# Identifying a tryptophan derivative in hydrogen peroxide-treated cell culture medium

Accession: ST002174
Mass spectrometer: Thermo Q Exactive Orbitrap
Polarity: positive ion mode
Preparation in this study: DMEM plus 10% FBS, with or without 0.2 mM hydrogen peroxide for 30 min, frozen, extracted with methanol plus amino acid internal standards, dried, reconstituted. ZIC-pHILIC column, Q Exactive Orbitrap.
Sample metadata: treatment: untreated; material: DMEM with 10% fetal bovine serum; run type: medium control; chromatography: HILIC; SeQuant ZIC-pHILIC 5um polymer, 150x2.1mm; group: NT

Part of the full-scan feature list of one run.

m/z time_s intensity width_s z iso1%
262.855 1543 4.7e4 23 - -
252.840 1543 3.2e4 21 - -
740.653 1543 2.9e4 17 - -
216.908 1543 2.7e4 25 - -
180.871 1544 3.1e5 17 - -
438.787 1544 2.2e5 17 - -
476.743 1544 2.2e5 16 1 5
152.920 1544 1.7e5 27 1 12
370.753 1544 1.3e5 16 - -
538.743 1544 1.2e5 17 - -
340.829 1544 1.2e5 18 - -
460.769 1544 9.1e4 23 - -
440.785 1544 8.1e4 16 - -
98.926 1544 8.0e4 21 - -
322.857 1544 7.4e4 23 - -
398.769 1544 6.7e4 20 - -
354.779 1544 6.7e4 24 - -
622.726 1544 6.2e4 27 - -
540.741 1544 5.3e4 16 - -
372.751 1544 4.9e4 16 - -
318.782 1544 3.5e4 16 - -
316.810 1544 3.5e4 20 - -
280.827 1544 3.4e4 18 - -
624.723 1544 3.3e4 23 - -
380.783 1544 3.3e4 16 - -
462.767 1544 3.2e4 20 - -
776.611 1544 3.2e4 18 - -
452.698 1544 3.2e4 18 - -
236.837 1544 3.1e4 13 - -
161.904 1544 3.1e4 21 - -
578.697 1544 3.0e4 18 - -
234.865 1545 1.9e5 24 1 14
414.742 1545 1.3e5 17 - -
576.699 1545 6.5e4 18 - -
676.655 1545 6.1e4 16 1 14
212.841 1545 5.3e4 25 - -
178.916 1545 5.2e4 13 - -
198.898 1545 4.0e4 20 - -
336.809 1545 3.7e4 17 - -
196.874 1545 3.5e4 24 - -
838.611 1545 2.9e4 14 - -
514.699 1545 2.9e4 21 - -
243.980 1547 2.9e5 28 1 5
194.876 1547 2.8e5 24 - -
94.947 1547 2.6e5 12 - -
234.839 1547 2.4e5 16 - -
176.833 1547 2.2e5 10 - -
94.947 1547 2.1e5 9 - -
176.918 1547 1.9e5 14 - -
172.919 1547 1.2e5 25 - -
153.957 1547 8.9e4 35 - -
288.006 1547 8.7e4 33 - -
640.697 1547 7.2e4 17 1 17
254.864 1547 7.1e4 21 - -
94.879 1547 5.5e4 12 - -
332.788 1547 5.3e4 24 - -
176.747 1547 5.0e4 12 - -
738.655 1547 4.7e4 18 - -
422.813 1547 4.6e4 21 - -
290.831 1547 3.6e4 22 - -
177.002 1547 3.5e4 18 - -
372.777 1547 3.5e4 24 - -
198.922 1548 1.5e5 31 - -
660.682 1548 4.2e4 25 - -
235.903 1548 2.9e4 25 - -
94.913 1549 2.4e5 11 - -
178.917 1549 4.4e4 14 - -
160.939 1549 3.9e4 15 - -
96.946 1549 3.5e4 14 - -
178.830 1551 4.7e4 13 - -
160.864 1551 4.7e4 17 - -
96.911 1551 3.8e4 14 - -
112.931 1554 7.6e4 38 - -
124.041 1556 8.6e4 9 - -
212.039 1557 4.2e4 18 - -
139.050 1558 4.2e4 8 - -
252.048 1561 6.0e4 6 - -
82.014 1563 3.1e4 8 - -
234.869 1569 6.2e4 19 - -
218.891 1571 6.9e4 21 - -
266.865 1572 5.8e4 17 - -
300.841 1572 2.8e4 15 - -
178.903 1575 5.4e4 30 - -
136.946 1575 2.8e4 28 - -
448.217 1575 2.8e4 47 - -
184.920 1576 6.5e4 21 - -
218.895 1576 6.3e4 28 - -
209.068 1576 5.9e4 55 - -
146.925 1576 3.7e4 22 - -
202.918 1578 8.2e4 22 1 12
139.050 1579 6.1e4 222 - -
362.180 1579 5.7e4 90 1 16
250.891 1579 4.0e4 22 - -
82.014 1583 4.5e4 24 - -
235.912 1585 5.5e4 281 - -
234.917 1592 3.2e4 92 - -
212.038 1593 5.8e4 48 - -
228.195 1600 2.8e4 109 - -
212.150 1607 6.1e4 18 - -
175.119 1611 5.3e4 139 - -
212.038 1629 6.0e4 25 - -
233.914 1630 5.8e4 284 - -
359.239 1630 3.1e4 173 - -
212.039 1652 6.1e4 24 - -
212.040 1712 5.7e4 14 - -
212.149 1736 6.3e4 14 - -
212.151 1743 6.9e4 18 - -
212.038 1765 7.1e4 57 - -
212.151 1780 6.6e4 13 - -
